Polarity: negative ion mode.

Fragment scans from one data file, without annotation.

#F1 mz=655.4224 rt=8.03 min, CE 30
(59.0126 : 100),
(60.0635 : 22),
(84.1150 : 23),
(124.1192 : 20),
(155.9103 : 20),
(157.1863 : 19),
(233.8607 : 26),
(241.8217 : 22),
(277.1801 : 46),
(361.7232 : 24),
(369.3331 : 24),
(475.6508 : 22),
(536.1181 : 20),
(561.4186 : 24),
(572.9883 : 24),
(621.6007 : 24),
(655.4185 : 45)

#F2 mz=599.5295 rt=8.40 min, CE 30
(185.1357 : 9),
(240.8022 : 9),
(242.7373 : 10),
(323.9361 : 9),
(395.0846 : 20),
(509.2241 : 100),
(548.7131 : 11),
(563.2709 : 17),
(567.1455 : 11),
(568.2119 : 9),
(581.2286 : 16),
(599.5288 : 48)

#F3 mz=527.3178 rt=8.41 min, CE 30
(67.0878 : 37),
(98.9658 : 34),
(98.9696 : 35),
(142.8174 : 31),
(209.2321 : 100),
(341.6829 : 35),
(370.3993 : 38)

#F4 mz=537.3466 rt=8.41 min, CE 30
(59.9080 : 96),
(72.9317 : 76),
(85.8904 : 89),
(307.1183 : 90),
(430.9058 : 85),
(453.7807 : 79),
(488.5121 : 100),
(522.8262 : 95)

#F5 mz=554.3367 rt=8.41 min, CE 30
(61.9871 : 100),
(62.0410 : 17),
(62.0728 : 17),
(68.9722 : 16),
(109.0318 : 19),
(135.0921 : 19),
(138.9453 : 19),
(209.2314 : 29),
(342.0389 : 16),
(540.1879 : 22)

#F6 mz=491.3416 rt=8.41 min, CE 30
(175.1147 : 4),
(221.8738 : 2),
(252.1179 : 2),
(275.1490 : 2),
(283.7684 : 2),
(375.1849 : 4),
(414.3423 : 2),
(433.2293 : 4),
(433.2631 : 100),
(439.1280 : 2),
(491.3406 : 5)

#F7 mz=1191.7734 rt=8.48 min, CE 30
(95.0125 : 16),
(105.8797 : 11),
(205.1589 : 41),
(221.1540 : 100),
(263.0726 : 12),
(277.1798 : 72),
(365.2603 : 12),
(389.2339 : 27),
(479.2635 : 14),
(533.2751 : 32),
(607.4008 : 15),
(766.1890 : 14),
(915.5988 : 86),
(969.6131 : 63),
(1117.2242 : 14)

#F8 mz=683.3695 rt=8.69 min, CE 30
(68.0231 : 22),
(69.8829 : 21),
(89.0417 : 54),
(112.9840 : 20),
(156.0896 : 22),
(209.2262 : 30),
(321.2525 : 21),
(340.6868 : 21),
(438.8535 : 24),
(439.0999 : 19),
(479.1787 : 71),
(593.3196 : 100)

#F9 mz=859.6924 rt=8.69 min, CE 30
(68.9945 : 17),
(76.8775 : 8),
(78.9578 : 100),
(112.9842 : 19),
(121.1106 : 8),
(132.1623 : 7),
(168.0422 : 67),
(267.8178 : 7),
(715.5500 : 8),
(799.6677 : 32)

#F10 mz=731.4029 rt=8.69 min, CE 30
(52.9557 : 81),
(53.9484 : 76),
(68.9745 : 85),
(91.9304 : 77),
(111.8457 : 100),
(115.9777 : 94),
(127.8694 : 80),
(151.8111 : 80),
(183.2369 : 91),
(191.0576 : 86),
(463.4459 : 86)

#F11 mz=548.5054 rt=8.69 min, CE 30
(87.9553 : 92),
(94.0950 : 96),
(95.0316 : 83),
(128.1582 : 90),
(221.2350 : 97),
(224.8916 : 92),
(241.7535 : 90),
(244.0855 : 99),
(298.7729 : 85),
(303.0138 : 97),
(341.1547 : 100),
(393.0923 : 99),
(436.3909 : 86),
(444.3737 : 87),
(521.5367 : 84)

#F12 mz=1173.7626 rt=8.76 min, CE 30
(226.2664 : 11),
(257.1547 : 100),
(277.1808 : 22),
(281.8814 : 10),
(367.0849 : 10),
(387.2199 : 11),
(409.4768 : 11),
(461.0028 : 12),
(869.5527 : 9),
(977.1014 : 11),
(1173.7589 : 83)
